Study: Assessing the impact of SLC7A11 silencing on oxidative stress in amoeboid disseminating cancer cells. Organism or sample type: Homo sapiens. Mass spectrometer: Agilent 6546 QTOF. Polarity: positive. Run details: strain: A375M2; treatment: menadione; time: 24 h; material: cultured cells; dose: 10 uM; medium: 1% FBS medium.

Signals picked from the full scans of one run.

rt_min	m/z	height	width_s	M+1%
8.84	541.210	1.5e4	8	44
8.84	152.037	1.4e4	12	-
8.84	128.059	1.4e4	13	-
8.84	198.059	1.3e4	11	-
8.84	576.077	1.2e4	6	23
8.84	117.068	1.2e4	7	-
8.84	124.997	1.2e4	13	-
8.84	557.187	1.1e4	8	24
8.84	160.074	1.0e4	8	-
8.84	614.020	8.8e3	10	22
8.84	755.118	8.6e3	8	55
8.84	387.961	8.4e3	12	-
8.84	771.096	8.3e3	8	39
8.84	562.089	8.2e3	8	-
8.84	189.082	8.0e3	6	-
8.84	598.054	7.8e3	8	37
8.84	116.048	7.3e3	7	-
8.84	726.994	7.2e3	11	39
8.84	116.061	6.3e3	5	-
8.84	141.056	6.0e3	7	-
8.84	111.010	5.8e3	13	-
8.84	409.182	5.6e3	5	-
8.84	416.089	5.2e3	8	-
8.86	383.126	1.1e4	13	-
8.86	396.894	1.0e4	14	-
8.86	375.982	8.0e3	13	-
8.86	312.036	7.0e3	12	-
8.86	462.967	5.2e3	8	-
8.87	360.163	1.8e4	7	17
8.87	428.151	1.5e4	6	30
8.87	226.064	1.4e4	15	-
8.87	258.004	1.3e4	12	-
8.87	246.024	1.1e4	13	-
8.87	169.065	1.1e4	11	31
8.87	394.974	1.1e4	13	-
8.87	530.107	7.0e3	7	-
8.87	110.974	7.0e3	13	-
8.87	613.895	6.8e3	14	-
8.89	264.897	5.8e3	17	-
8.89	607.878	5.7e3	15	-
8.91	252.863	1.1e4	33	-
8.91	643.374	8.0e3	8	-
8.91	397.215	7.0e3	4	-
8.91	1038.320	5.4e3	8	-
8.92	473.166	2.2e4	15	27
8.92	176.090	1.1e4	5	-
8.92	261.142	8.1e3	7	-
8.92	865.269	7.6e3	10	144
8.92	1038.121	6.1e3	6	-
8.92	132.101	5.8e3	8	-
8.92	741.812	5.2e3	6	-
8.92	115.038	5.1e3	6	-
8.94	357.070	2.9e4	7	19
8.94	865.103	8.5e3	7	94
8.94	159.064	7.4e3	5	-
8.94	742.090	7.2e3	6	-
8.94	865.278	5.9e3	7	95
8.94	741.802	5.7e3	8	-
8.94	741.948	5.3e3	9	-
8.94	926.551	5.3e3	6	-
8.94	673.421	5.3e3	5	-
8.96	196.915	9.2e3	7	-
8.96	213.122	6.3e3	5	-
8.96	810.033	6.1e3	18	38
8.96	1195.746	5.9e3	10	97
8.97	598.377	1.3e4	12	60
8.97	124.074	1.2e4	6	-
8.97	438.151	1.2e4	6	-
8.97	912.571	1.1e4	6	46
8.97	456.789	9.6e3	5	-
8.97	155.080	6.1e3	13	-
8.97	654.985	6.1e3	5	-
8.97	566.841	5.9e3	19	-
8.97	402.208	5.6e3	5	-
8.97	441.062	5.6e3	6	-
8.99	169.132	3.0e4	6	12
8.99	155.116	3.0e4	6	-
8.99	143.080	2.7e4	6	-
8.99	215.137	2.3e4	6	14
8.99	281.078	2.3e4	6	11
8.99	629.395	1.8e4	6	39
8.99	479.022	1.7e4	6	17
8.99	850.536	1.2e4	6	58
8.99	144.101	1.2e4	6	-
8.99	141.065	1.1e4	6	-
8.99	494.988	8.6e3	6	-
8.99	633.004	8.0e3	6	-
8.99	501.004	8.0e3	6	-
8.99	523.203	7.4e3	4	-
8.99	349.066	7.4e3	5	-
8.99	311.105	7.0e3	5	30
8.99	110.059	6.1e3	7	-
8.99	101.070	5.6e3	6	-
9.01	521.303	7.7e3	7	-
9.01	158.095	7.1e3	6	-
9.01	685.384	6.7e3	5	-
9.01	308.192	6.5e3	6	-
9.01	809.532	6.4e3	16	63
9.01	495.147	5.6e3	16	-
9.01	409.201	5.2e3	7	-
9.02	171.111	2.3e4	6	-
9.02	128.069	1.2e4	7	-
9.02	100.075	7.4e3	8	-
9.02	740.462	7.1e3	6	-
9.02	868.550	5.1e3	9	-
9.04	1448.914	1.8e4	13	89
9.04	667.941	6.3e3	13	-
9.04	740.470	5.8e3	14	-
9.06	198.939	1.7e4	20	18
9.06	218.938	9.8e3	19	-
9.06	239.965	6.7e3	19	-
9.06	100.038	5.6e3	9	-
9.06	112.111	5.6e3	11	-
9.06	365.154	5.4e3	6	-
9.07	140.949	9.2e3	19	-
9.07	246.932	7.6e3	20	-
9.07	304.885	6.3e3	12	-
9.07	320.850	6.2e3	13	-
9.07	302.193	5.8e3	11	-
9.09	116.940	2.5e4	19	-
9.09	450.807	8.8e3	19	-
9.09	600.344	8.4e3	7	29
9.09	459.266	8.1e3	8	-
9.09	739.964	7.9e3	13	-
9.09	223.140	7.1e3	8	-
9.09	300.196	7.0e3	5	-
9.09	478.806	5.4e3	8	-
9.09	453.314	5.2e3	5	-
9.11	483.642	1.7e4	8	85
9.11	389.250	1.6e4	7	82
9.11	180.929	1.5e4	19	22
9.11	456.823	8.0e3	13	-
9.11	289.684	6.6e3	5	-
9.11	584.875	6.0e3	11	95
9.11	254.184	5.8e3	6	-
9.11	200.928	5.3e3	13	-
9.12	245.147	9.9e3	7	-
9.12	109.942	9.5e3	13	-
9.12	456.790	9.3e3	6	82
9.12	126.935	9.2e3	15	-
9.12	136.060	8.5e3	19	-
9.12	136.930	8.2e3	18	-
9.12	380.261	7.1e3	6	-
9.12	576.362	6.6e3	4	62
9.12	230.888	5.3e3	18	-
9.12	326.866	5.2e3	13	-
9.14	102.925	2.7e4	18	-
9.14	210.072	2.2e4	6	12
9.14	123.116	1.8e4	10	12
9.14	298.868	1.5e4	18	-
9.14	117.930	1.1e4	17	-
9.14	196.916	1.1e4	6	-
9.14	193.137	5.9e3	9	-
9.14	143.093	5.8e3	12	-
9.16	561.359	2.9e4	5	75
9.16	374.575	1.9e4	6	88
9.16	360.235	1.3e4	6	-
9.16	702.947	1.0e4	7	88
9.16	468.968	8.9e3	7	81
9.16	282.890	6.4e3	17	-
9.16	218.909	6.1e3	19	-
9.16	169.095	6.1e3	5	-
9.16	866.551	5.9e3	37	75
9.16	699.399	5.8e3	5	-
9.17	1121.712	1.8e4	7	71
9.17	202.105	1.6e4	13	-
9.17	227.173	7.3e3	8	-
9.17	605.886	5.7e3	22	44
9.17	100.111	5.6e3	8	-
9.17	612.343	5.4e3	4	-
9.17	434.777	5.4e3	16	69
9.19	468.278	7.4e3	5	-
9.19	124.075	6.9e3	5	-
9.21	363.159	1.3e4	7	-
9.22	1209.762	7.0e3	10	67
9.22	629.395	6.2e3	5	-
9.22	605.385	6.1e3	16	-
9.22	212.038	5.3e3	5	-
9.22	279.117	5.2e3	6	-
9.24	339.083	2.1e4	9	17
9.24	193.093	1.1e4	5	-
9.24	323.106	7.1e3	7	-
9.24	124.042	6.9e3	10	-
9.24	867.050	6.8e3	20	36
9.24	136.075	5.3e3	7	-
9.24	295.094	5.3e3	17	-
9.26	107.048	3.2e4	6	-
9.26	198.951	2.9e4	64	-
9.26	419.771	2.4e4	5	54
9.26	120.080	1.3e4	6	-
9.26	124.060	1.1e4	16	-
9.26	631.187	1.0e4	5	-
9.26	120.043	8.9e3	6	-
9.26	147.043	8.2e3	6	-
9.26	266.103	6.2e3	12	-
9.26	505.059	5.8e3	5	-
9.26	121.063	5.8e3	6	-
9.26	279.131	5.2e3	5	-
9.26	696.998	5.2e3	8	-
9.27	521.036	2.2e4	5	29
